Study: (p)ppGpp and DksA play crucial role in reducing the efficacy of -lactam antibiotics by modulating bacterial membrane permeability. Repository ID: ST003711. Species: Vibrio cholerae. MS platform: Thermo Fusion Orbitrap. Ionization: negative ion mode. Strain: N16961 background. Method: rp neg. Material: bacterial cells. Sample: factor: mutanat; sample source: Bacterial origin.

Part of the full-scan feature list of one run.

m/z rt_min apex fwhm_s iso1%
635.0146 9.86 2.3e4 45 -
609.0175 9.86 2.3e4 50 -
602.9889 9.86 2.2e4 41 -
559.0016 9.86 2.2e4 43 -
634.9953 9.86 2.2e4 41 -
545.0238 9.86 2.1e4 75 -
607.0203 9.86 2.0e4 43 -
643.0202 9.86 2.0e4 39 -
544.9860 9.86 1.9e4 30 -
625.0110 9.86 1.9e4 55 -
657.0173 9.86 1.8e4 36 -
582.9832 9.86 1.8e4 25 -
751.0199 9.86 1.7e4 29 -
729.0180 9.86 1.7e4 39 -
538.9767 9.86 1.6e4 16 -
621.0355 9.86 1.6e4 37 -
570.9835 9.86 1.6e4 32 -
577.0295 9.86 1.4e4 12 -
555.0263 9.86 1.4e4 20 -
677.0055 9.86 1.3e4 16 -
180.8996 9.86 1.3e4 30 -
531.0072 9.89 3.3e4 43 -
551.0130 9.89 3.3e4 37 -
378.9811 9.89 3.0e4 9 -
507.0069 9.89 2.7e4 37 -
589.0102 9.89 2.5e4 39 -
611.0139 9.89 2.5e4 41 -
358.9749 9.89 2.5e4 12 -
492.9916 9.89 2.4e4 45 -
733.0294 9.89 2.4e4 30 -
527.0140 9.89 2.4e4 61 -
583.0192 9.89 2.4e4 36 -
563.0146 9.89 2.3e4 70 -
539.0138 9.89 2.3e4 43 -
500.9794 9.89 2.2e4 34 -
588.9922 9.89 1.9e4 37 -
639.0068 9.89 1.8e4 36 -
573.0175 9.89 1.8e4 43 -
608.9985 9.89 1.8e4 34 -
612.9929 9.89 1.7e4 41 -
672.9923 9.89 1.7e4 37 -
565.0279 9.89 1.7e4 30 -
675.0265 9.89 1.6e4 43 -
603.0255 9.89 1.5e4 30 -
512.9794 9.89 1.4e4 14 -
524.9805 9.89 1.3e4 23 -
679.0011 9.89 1.3e4 25 -
550.9771 9.89 1.1e4 14 -
548.9982 9.92 3.0e4 45 -
528.9917 9.92 2.9e4 36 -
536.9980 9.92 2.5e4 41 -
558.9827 9.92 2.3e4 46 -
593.0235 9.92 2.3e4 41 -
571.0194 9.92 2.2e4 41 -
516.9929 9.92 2.1e4 75 -
667.0013 9.92 1.9e4 36 -
496.9852 9.92 1.7e4 29 -
713.0232 9.92 1.7e4 39 -
747.0446 9.92 1.4e4 23 -
731.0137 9.92 1.4e4 25 -
223.0000 9.92 1.3e4 48 -
546.9826 9.92 1.2e4 27 -
581.0053 9.95 2.6e4 68 -
484.9844 9.95 2.3e4 34 -
614.9896 9.95 1.7e4 36 -
699.0076 9.95 1.7e4 29 -
646.9954 9.95 1.4e4 32 -
452.9779 9.95 1.4e4 27 -
524.9982 9.98 2.9e4 46 -
569.0037 9.98 2.7e4 39 -
504.9913 9.98 2.7e4 45 -
557.0047 9.98 2.3e4 46 -
566.9886 9.98 1.9e4 30 -
704.9983 9.98 1.6e4 34 -
633.0165 9.98 1.3e4 18 -
396.2158 10.01 3.3e4 11 -
157.0117 10.01 3.2e4 121 -
472.9843 10.01 2.7e4 32 -
824.4677 10.01 2.3e4 37 53
601.0102 10.01 2.1e4 45 -
881.4779 10.01 2.1e4 32 -
735.4823 10.01 2.1e4 41 -
560.9981 10.01 2.0e4 50 -
542.9889 10.01 1.8e4 36 -
522.9817 10.01 1.7e4 18 -
160.9760 10.01 1.7e4 302 -
607.0005 10.01 1.6e4 29 -
621.0164 10.01 1.5e4 30 -
693.4726 10.01 1.4e4 34 -
170.8707 10.01 9.4e3 11 -
639.0268 10.04 2.2e4 46 -
619.0005 10.04 1.4e4 23 -
801.5026 10.04 1.3e4 20 -
671.0327 10.04 1.3e4 21 -
920.4867 10.07 1.6e4 29 -
737.0041 10.07 1.5e4 21 -
247.0009 10.07 1.2e4 41 -
853.5023 10.10 2.2e4 27 -
586.9940 10.10 2.1e4 27 -
428.9781 10.10 1.8e4 7 -
